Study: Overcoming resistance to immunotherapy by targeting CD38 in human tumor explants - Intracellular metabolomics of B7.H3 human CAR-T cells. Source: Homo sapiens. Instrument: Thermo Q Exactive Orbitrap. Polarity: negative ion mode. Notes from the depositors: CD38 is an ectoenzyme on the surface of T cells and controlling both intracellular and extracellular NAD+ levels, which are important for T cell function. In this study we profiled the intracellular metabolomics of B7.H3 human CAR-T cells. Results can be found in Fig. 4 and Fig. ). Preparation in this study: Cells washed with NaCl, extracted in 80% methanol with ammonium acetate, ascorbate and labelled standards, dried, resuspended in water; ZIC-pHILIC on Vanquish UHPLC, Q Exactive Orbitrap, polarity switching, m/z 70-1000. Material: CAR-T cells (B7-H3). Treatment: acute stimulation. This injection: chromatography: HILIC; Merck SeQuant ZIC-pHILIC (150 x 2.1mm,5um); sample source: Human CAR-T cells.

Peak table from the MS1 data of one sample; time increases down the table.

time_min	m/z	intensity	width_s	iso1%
7.39	371.974	7.3e5	14	-
7.39	293.996	6.7e5	13	-
7.39	361.077	4.7e5	28	-
7.39	450.947	2.5e5	12	-
7.39	119.066	2.0e5	12	-
7.39	102.056	1.8e5	54	-
7.41	303.035	9.5e5	32	-
7.41	298.913	1.8e5	36	-
7.41	116.959	1.7e5	76	-
7.43	447.089	1.0e6	10	18
7.43	455.074	5.2e5	10	17
7.43	379.122	3.3e5	16	-
7.43	373.077	1.7e5	42	-
7.45	201.004	5.0e5	14	-
7.45	181.061	4.4e5	15	-
7.47	228.051	9.3e5	15	11
7.47	258.920	5.2e5	70	-
7.47	277.044	3.9e5	13	-
7.47	359.035	2.6e5	12	-
7.49	225.051	4.7e5	13	-
7.49	569.107	3.4e5	8	-
7.49	139.999	2.9e5	12	-
7.49	163.051	2.3e5	15	-
7.49	519.116	2.1e5	9	-
7.49	460.077	2.0e5	17	-
7.51	525.116	8.8e5	9	21
7.51	287.040	7.2e5	20	14
7.51	575.106	4.6e5	10	24
7.51	182.045	2.8e5	38	-
7.51	349.077	2.3e5	38	-
7.51	193.061	2.2e5	14	-
7.51	227.019	2.1e5	15	-
7.51	243.014	1.9e5	34	-
7.51	437.013	1.7e5	13	-
7.51	462.077	1.6e5	17	-
7.53	524.119	2.4e5	10	-
7.53	179.046	2.0e5	41	-
7.53	122.967	1.8e5	56	-
7.53	191.046	1.8e5	14	-
7.53	157.050	1.6e5	15	-
7.53	200.056	1.6e5	28	-
7.55	209.056	1.7e5	28	-
7.57	531.115	1.2e6	13	24
7.57	150.067	9.3e5	15	-
7.57	461.073	8.4e5	22	-
7.57	152.083	6.2e5	14	-
7.57	169.014	5.9e5	27	-
7.57	453.088	4.8e5	19	-
7.57	103.999	4.7e5	72	-
7.57	260.053	4.5e5	20	-
7.57	265.056	3.8e5	19	-
7.57	254.078	3.2e5	21	-
7.57	530.119	3.1e5	12	-
7.57	159.029	2.9e5	14	-
7.57	276.044	2.7e5	14	-
7.57	151.061	2.1e5	10	-
7.57	134.072	2.0e5	13	-
7.57	105.936	2.0e5	65	-
7.57	125.900	1.8e5	26	-
7.59	182.093	1.2e6	14	-
7.59	183.041	8.9e5	57	8
7.59	141.019	8.8e5	28	-
7.59	189.090	7.6e5	13	-
7.59	212.075	7.1e5	13	-
7.59	287.057	6.3e5	24	16
7.59	185.056	5.9e5	19	-
7.59	364.038	5.3e5	17	-
7.59	113.024	4.7e5	41	-
7.59	442.016	3.6e5	19	-
7.59	185.009	3.1e5	23	-
7.59	469.082	2.7e5	20	31
7.59	202.048	2.3e5	8	-
7.59	487.093	2.3e5	16	-
7.59	225.040	2.2e5	51	-
7.59	111.056	2.2e5	65	-
7.60	252.068	1.7e5	13	-
7.62	153.019	5.4e5	29	-
7.62	369.074	5.1e5	9	17
7.62	139.051	4.0e5	47	-
7.62	291.072	2.9e5	17	-
7.62	72.993	2.6e5	108	-
7.62	204.087	2.0e5	16	-
7.64	301.067	7.4e5	19	-
7.64	258.061	3.5e5	30	-
7.64	121.040	3.3e5	22	-
7.64	419.063	2.9e5	14	-
7.64	391.068	2.5e5	12	-
7.64	261.072	2.0e5	17	-
7.64	139.003	1.8e5	35	-
7.66	142.014	1.2e6	24	-
7.66	232.050	4.1e5	9	-
7.66	476.104	3.3e5	12	-
7.66	297.046	2.5e5	9	-
7.66	277.037	2.2e5	9	-
7.66	197.009	2.0e5	54	-
7.66	304.036	1.9e5	15	-
7.68	406.062	9.9e5	13	21
7.68	285.973	4.4e5	13	-
7.68	207.996	4.2e5	12	-
7.68	352.088	3.0e5	58	-
